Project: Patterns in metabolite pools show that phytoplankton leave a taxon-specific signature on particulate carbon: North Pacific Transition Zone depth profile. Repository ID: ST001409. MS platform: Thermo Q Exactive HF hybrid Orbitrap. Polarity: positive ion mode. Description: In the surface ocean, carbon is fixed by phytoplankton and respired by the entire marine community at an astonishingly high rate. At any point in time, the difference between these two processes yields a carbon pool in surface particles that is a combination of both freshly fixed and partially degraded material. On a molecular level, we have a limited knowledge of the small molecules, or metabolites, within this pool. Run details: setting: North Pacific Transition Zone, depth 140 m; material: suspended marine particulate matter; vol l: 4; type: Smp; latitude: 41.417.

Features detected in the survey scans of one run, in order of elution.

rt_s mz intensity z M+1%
704 135.102 3.2e4 - -
705 289.000 4.7e4 - -
705 238.988 4.5e4 - -
705 193.108 4.1e4 - -
705 99.092 3.4e4 - -
706 181.108 4.7e4 - -
706 120.091 4.6e4 - -
706 133.105 3.9e4 - -
706 249.185 3.5e4 - -
708 150.051 4.1e4 - -
708 170.117 3.8e4 - -
708 234.918 3.6e4 - -
708 119.084 3.5e4 - -
708 158.027 3.4e4 - -
709 172.116 1.3e5 - -
709 92.071 5.7e4 - -
709 160.097 5.4e4 - -
709 370.234 3.7e4 - -
709 85.040 3.5e4 - -
709 152.070 3.3e4 - -
710 111.067 8.9e4 - -
710 195.121 4.6e4 - -
710 177.055 4.0e4 - -
711 329.964 6.4e4 - -
711 480.940 6.0e4 - -
711 227.537 5.4e4 - -
711 155.107 3.9e4 - -
711 140.056 4.7e4 - -
711 401.247 4.3e4 - -
711 267.976 4.2e4 - -
711 710.878 4.1e4 - -
712 125.090 7.5e4 - -
712 130.086 7.2e4 - -
712 179.093 3.6e4 - -
712 168.050 3.5e4 - -
713 225.207 9.9e4 - -
713 87.045 5.7e4 - -
713 172.133 5.3e4 - -
713 128.071 4.8e4 - -
713 713.879 3.9e4 - -
713 629.908 3.9e4 - -
713 453.974 3.3e4 - -
714 74.061 1.7e5 - -
714 115.059 1.3e5 - -
714 129.077 7.6e4 - -
714 137.071 5.2e4 - -
714 109.101 4.5e4 - -
714 65.012 4.2e4 - -
714 239.985 3.8e4 - -
714 441.993 3.4e4 - -
715 86.097 4.6e4 - -
715 98.060 4.6e4 - -
715 711.881 4.6e4 - -
715 234.918 3.4e4 - -
716 414.980 1.6e5 - -
717 370.991 6.1e4 - -
717 223.096 4.3e4 - -
717 167.081 4.0e4 - -
717 107.061 3.5e4 - -
717 287.978 3.4e4 - -
717 414.996 3.3e4 - -
718 118.061 2.3e5 - -
718 106.050 6.1e4 - -
718 333.081 4.6e4 - -
718 115.095 4.6e4 - -
719 210.160 8.8e4 - -
719 207.124 7.1e4 - -
719 227.533 5.7e4 - -
719 266.222 5.3e4 - -
719 75.100 5.0e4 - -
719 190.108 4.9e4 - -
719 266.123 4.3e4 - -
719 153.102 4.1e4 - -
719 587.248 4.1e4 - -
719 218.139 4.0e4 - -
719 190.097 3.8e4 - -
719 195.088 3.8e4 - -
719 95.086 3.6e4 - -
719 208.133 3.3e4 - -
719 228.069 3.3e4 - -
720 203.036 8.2e4 - -
720 145.061 4.4e4 - -
720 124.076 4.0e4 - -
720 145.097 3.9e4 - -
720 185.026 1.7e5 - -
720 69.045 1.6e5 - -
720 105.043 1.0e5 - -
720 223.052 4.6e4 - -
720 157.097 4.5e4 - -
720 150.051 3.7e4 - -
720 108.081 3.3e4 - -
721 241.154 1.1e5 - -
721 167.093 7.9e4 - -
721 280.999 6.9e4 - -
721 142.048 5.0e4 - -
721 232.984 4.6e4 - -
721 134.117 4.1e4 - -
721 289.984 3.3e4 - -
722 181.051 9.8e4 - -
722 440.996 9.8e4 - -
722 157.170 7.9e4 - -
722 416.978 7.5e4 - -
722 206.077 4.1e4 - -
722 138.091 3.9e4 - -
723 106.087 1.4e5 - -
723 396.004 7.6e4 - -
723 252.083 6.7e4 - -
723 540.211 4.0e4 - -
723 582.920 3.3e4 - -
723 603.894 3.3e4 - -
723 256.264 3.3e4 - -
724 165.051 1.3e5 - -
724 88.040 1.2e5 - -
724 178.083 8.7e4 - -
724 130.123 8.4e4 - -
724 167.050 4.1e4 - -
724 150.112 4.0e4 - -
724 136.022 3.9e4 - -
724 168.050 3.5e4 - -
725 76.040 1.8e5 - -
725 180.062 1.4e5 - -
725 124.004 3.9e4 - -
726 103.956 1.7e5 - -
726 238.052 6.2e4 - -
726 142.086 5.5e4 - -
726 178.098 4.2e4 - -
726 713.878 3.3e4 - -
727 139.028 5.0e4 - -
727 112.076 4.8e4 - -
727 167.154 4.3e4 - -
727 180.999 3.8e4 - -
728 115.059 1.2e5 - -
728 145.001 6.4e4 - -
728 221.088 6.0e4 - -
728 76.076 4.7e4 - -
728 104.107 4.1e4 - -
728 99.041 3.4e4 - -
729 91.030 4.1e4 - -
729 415.981 7.8e4 - -
729 316.995 6.4e4 - -
730 501.949 4.2e4 - -
731 650.883 3.8e4 - -
732 710.879 4.0e4 - -
732 139.050 3.9e4 - -
733 192.889 3.3e4 - -
734 163.033 1.1e5 - -
734 102.067 1.1e5 - -
734 149.082 8.2e4 - -
734 647.883 8.1e4 - -
734 267.976 4.3e4 - -
734 170.118 4.2e4 - -
734 167.073 3.5e4 - -
735 175.071 8.1e4 - -
735 226.034 4.8e4 - -
735 733.852 4.2e4 - -
735 223.987 4.2e4 - -
735 93.045 4.0e4 - -
735 168.050 3.8e4 - -
735 817.821 3.7e4 - -
735 159.077 3.5e4 - -
735 153.102 3.4e4 - -
735 153.039 3.4e4 - -
736 115.060 1.3e5 - -
736 501.914 1.1e5 - -
736 169.046 9.5e4 - -
736 308.990 8.1e4 - -
736 151.087 7.1e4 - -
736 197.995 5.4e4 - -
736 162.103 5.0e4 - -
736 208.039 4.9e4 - -
736 122.060 4.5e4 - -
736 277.199 3.9e4 - -
736 219.005 3.3e4 - -
737 482.938 4.2e4 - -
737 116.059 4.0e4 - -
737 201.995 3.5e4 - -
738 416.051 2.1e5 1 29
738 138.103 5.1e4 - -
738 285.144 4.3e4 - -
738 142.064 3.8e4 - -
738 83.018 3.7e4 - -
738 458.970 3.6e4 - -
738 115.059 1.4e5 - -
738 184.057 7.0e4 - -
738 562.021 5.5e4 - -
738 352.058 4.7e4 - -
738 441.992 4.4e4 - -
738 143.154 4.0e4 - -
739 348.070 4.6e4 - -
739 60.056 4.6e4 - -
739 127.070 3.6e4 - -
740 154.097 5.4e4 - -
740 650.882 4.3e4 - -
740 135.102 3.8e4 - -
740 202.107 3.3e4 - -
741 454.960 7.7e4 - -
741 164.611 6.6e4 - -
741 455.961 4.3e4 - -
741 180.113 3.5e4 - -
742 163.526 7.6e4 - -
